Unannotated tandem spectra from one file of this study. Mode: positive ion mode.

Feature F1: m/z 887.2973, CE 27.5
BEGIN PEAKS
  81.0343 ... 0.04
  123.0442 ... 0.03
  153.0546 ... 0.03
  183.0654 ... 0.04
  203.0342 ... 0.17
  205.0652 ... 0.04
  233.0601 ... 0.04
  250.0628 ... 0.16
  251.0704 ... 0.03
  262.0629 ... 0.03
  278.0576 ... 0.34
  279.0652 ... 0.10
  281.0444 ... 0.05
  282.0516 ... 0.04
  295.0603 ... 0.25
  306.0525 ... 0.13
  307.0602 ... 0.09
  310.0475 ... 0.05
  323.0557 ... 0.11
  324.0630 ... 0.17
  327.1082 ... 0.06
  339.0865 ... 1.00
  341.1027 ... 0.09
  343.0815 ... 0.07
  367.0815 ... 0.83
  501.1029 ... 0.38
  645.1467 ... 0.03
END PEAKS

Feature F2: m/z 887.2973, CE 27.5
BEGIN PEAKS
  81.0343 ... 0.04
  123.0442 ... 0.03
  153.0546 ... 0.03
  183.0654 ... 0.04
  203.0342 ... 0.17
  205.0652 ... 0.04
  233.0601 ... 0.04
  250.0628 ... 0.16
  251.0704 ... 0.03
  262.0629 ... 0.03
  278.0576 ... 0.34
  279.0652 ... 0.10
  281.0444 ... 0.05
  282.0516 ... 0.04
  295.0603 ... 0.25
  306.0525 ... 0.13
  307.0602 ... 0.09
  310.0475 ... 0.05
  323.0557 ... 0.11
  324.0630 ... 0.17
  327.1082 ... 0.06
  339.0865 ... 1.00
  341.1027 ... 0.09
  343.0815 ... 0.07
  367.0815 ... 0.83
  501.1029 ... 0.38
  645.1467 ... 0.03
END PEAKS

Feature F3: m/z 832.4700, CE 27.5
BEGIN PEAKS
  79.0550 ... 0.04
  81.0342 ... 0.05
  93.0705 ... 0.03
  136.0619 ... 1.00
  267.1591 ... 0.04
  307.2268 ... 0.04
  670.4180 ... 0.04
  832.4705 ... 0.03
END PEAKS

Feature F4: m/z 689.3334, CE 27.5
BEGIN PEAKS
  55.0188 ... 0.04
  86.0973 ... 0.02
  97.0656 ... 0.01
  125.0003 ... 0.01
  184.0734 ... 0.05
  403.1915 ... 0.01
  417.2087 ... 0.01
  431.1870 ... 0.02
  433.2395 ... 0.02
  445.2030 ... 0.03
  455.1864 ... 0.01
  459.2184 ... 0.05
  460.2260 ... 0.03
  461.2344 ... 0.02
  473.2386 ... 0.01
  513.2274 ... 0.01
  517.2255 ... 0.01
  527.2472 ... 0.02
  533.2551 ... 0.11
  543.2806 ... 0.01
  556.2863 ... 0.01
  557.2884 ... 0.02
  593.2750 ... 0.03
  601.2894 ... 0.02
  617.2389 ... 0.01
  629.3113 ... 0.13
  629.4070 ... 0.01
  689.3336 ... 1.00
END PEAKS

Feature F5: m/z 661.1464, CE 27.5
BEGIN PEAKS
  101.0089 ... 0.19
  119.0192 ... 0.18
  131.0191 ... 0.15
  143.0191 ... 0.30
  145.0363 ... 0.13
  155.0190 ... 0.43
  161.0297 ... 0.22
  163.0391 ... 1.00
  173.0297 ... 0.65
  185.0296 ... 0.43
  197.0297 ... 0.14
  203.0401 ... 0.14
  215.0403 ... 0.15
  221.0297 ... 0.94
  245.0291 ... 0.13
  245.0510 ... 0.73
  257.0515 ... 0.21
  263.0392 ... 0.37
  275.0615 ... 0.21
  281.0508 ... 0.97
  299.0632 ... 0.13
  323.0611 ... 0.25
  365.0694 ... 0.48
  379.0512 ... 0.26
  383.0822 ... 0.53
  439.0730 ... 0.12
  499.0946 ... 0.18
  545.1366 ... 0.18
END PEAKS

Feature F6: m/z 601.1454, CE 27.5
BEGIN PEAKS
  56.9657 ... 0.21
  98.9757 ... 0.16
  119.0191 ... 0.19
  128.9864 ... 0.15
  133.0346 ... 0.14
  143.0191 ... 0.21
  146.9964 ... 0.14
  155.0189 ... 0.14
  158.9968 ... 0.26
  161.0295 ... 0.22
  171.0135 ... 0.17
  173.0299 ... 0.24
  177.0068 ... 0.17
  185.0298 ... 0.39
  189.0247 ... 0.27
  197.0299 ... 0.15
  205.0027 ... 0.19
  231.0350 ... 0.24
  245.0509 ... 1.00
  263.0628 ... 0.15
  275.0614 ... 0.18
  305.0715 ... 0.18
  361.0077 ... 0.28
  361.0612 ... 0.17
  365.0393 ... 0.31
  365.0933 ... 0.22
  513.1284 ... 0.18
  541.1281 ... 0.25
END PEAKS

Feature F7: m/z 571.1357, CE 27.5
BEGIN PEAKS
  101.0088 ... 0.15
  119.0194 ... 0.20
  131.0189 ... 0.11
  143.0191 ... 0.30
  145.0348 ... 0.09
  155.0191 ... 0.17
  157.0346 ... 0.07
  161.0297 ... 0.26
  167.0187 ... 0.14
  173.0297 ... 0.25
  185.0297 ... 0.43
  197.0298 ... 0.15
  203.0406 ... 0.11
  215.0034 ... 0.07
  215.0405 ... 0.09
  227.0397 ... 0.12
  245.0509 ... 1.00
  247.0296 ... 0.09
  257.0510 ... 0.08
  263.0611 ... 0.14
  275.0615 ... 0.17
  289.0406 ... 0.10
  305.0717 ... 0.14
  307.0500 ... 0.07
  331.0525 ... 0.09
  349.0620 ... 0.14
  365.0926 ... 0.24
  511.1126 ... 0.10
END PEAKS

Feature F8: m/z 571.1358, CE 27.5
BEGIN PEAKS
  101.0088 ... 0.12
  119.0193 ... 0.20
  131.0190 ... 0.07
  143.0191 ... 0.28
  145.0349 ... 0.13
  155.0190 ... 0.18
  157.0348 ... 0.09
  161.0297 ... 0.22
  167.0190 ... 0.11
  173.0296 ... 0.24
  185.0297 ... 0.44
  197.0295 ... 0.14
  203.0399 ... 0.11
  215.0049 ... 0.09
  215.0398 ... 0.10
  227.0401 ... 0.10
  245.0509 ... 1.00
  247.0296 ... 0.06
  257.0508 ... 0.06
  263.0613 ... 0.11
  275.0610 ... 0.13
  289.0399 ... 0.08
  305.0714 ... 0.11
  307.0515 ... 0.09
  331.0517 ... 0.08
  349.0620 ... 0.13
  365.0933 ... 0.19
  511.1155 ... 0.08
END PEAKS

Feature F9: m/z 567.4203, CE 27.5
BEGIN PEAKS
  55.0551 ... 0.26
  67.0551 ... 0.46
  69.0707 ... 0.26
  79.0551 ... 0.36
  81.0706 ... 0.67
  91.0549 ... 0.56
  93.0706 ... 0.77
  95.0861 ... 0.66
  105.0704 ... 0.78
  107.0860 ... 0.95
  109.1015 ... 0.38
  119.0859 ... 0.88
  121.1015 ... 0.75
  123.1169 ... 0.33
  131.0856 ... 0.27
  133.1011 ... 0.79
  135.1171 ... 1.00
  145.1011 ... 0.56
  147.1168 ... 0.35
  157.1010 ... 0.48
  159.1169 ... 0.31
  169.1010 ... 0.25
  175.1485 ... 0.58
  183.1168 ... 0.23
  187.1485 ... 0.26
  233.1540 ... 0.26
  549.4072 ... 0.34
  567.4144 ... 0.95
END PEAKS

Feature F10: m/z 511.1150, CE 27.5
BEGIN PEAKS
  101.0089 ... 0.21
  119.0193 ... 0.27
  131.0191 ... 0.18
  143.0191 ... 0.29
  145.0348 ... 0.14
  155.0190 ... 0.26
  157.0348 ... 0.18
  161.0296 ... 0.21
  167.0191 ... 0.14
  173.0297 ... 0.32
  185.0296 ... 0.54
  197.0295 ... 0.17
  201.0246 ... 0.19
  203.0401 ... 0.16
  215.0041 ... 0.10
  215.0401 ... 0.11
  227.0399 ... 0.10
  229.0195 ... 0.37
  245.0508 ... 1.00
  247.0300 ... 0.24
  259.0301 ... 0.10
  263.0615 ... 0.12
  275.0611 ... 0.16
  289.0406 ... 0.12
  305.0718 ... 0.12
  331.0512 ... 0.36
  349.0617 ... 0.60
  511.1150 ... 0.28
END PEAKS

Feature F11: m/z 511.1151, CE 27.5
BEGIN PEAKS
  101.0089 ... 0.24
  119.0193 ... 0.18
  131.0192 ... 0.11
  143.0191 ... 0.35
  145.0346 ... 0.16
  155.0191 ... 0.29
  157.0347 ... 0.19
  161.0297 ... 0.16
  167.0189 ... 0.19
  173.0298 ... 0.30
  185.0297 ... 0.50
  197.0295 ... 0.19
  201.0245 ... 0.24
  203.0402 ... 0.15
  215.0401 ... 0.10
  227.0396 ... 0.09
  229.0194 ... 0.51
  245.0509 ... 1.00
  247.0298 ... 0.21
  259.0301 ... 0.09
  263.0617 ... 0.10
  275.0614 ... 0.13
  289.0409 ... 0.11
  305.0713 ... 0.12
  331.0504 ... 0.31
  349.0618 ... 0.65
  365.0931 ... 0.11
  511.1143 ... 0.36
END PEAKS

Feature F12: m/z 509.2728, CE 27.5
BEGIN PEAKS
  55.0551 ... 0.01
  67.0551 ... 0.01
  79.0550 ... 0.01
  81.0705 ... 0.01
  91.0552 ... 0.01
  93.0706 ... 0.01
  105.0705 ... 0.01
  109.1018 ... 0.01
  120.0812 ... 0.01
  509.2727 ... 1.00
END PEAKS

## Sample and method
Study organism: Solanum nigrum
Mass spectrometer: Q Exactive
Project: Reference metabolome of Solanum nigrum, several tissues, redundant spectra removed
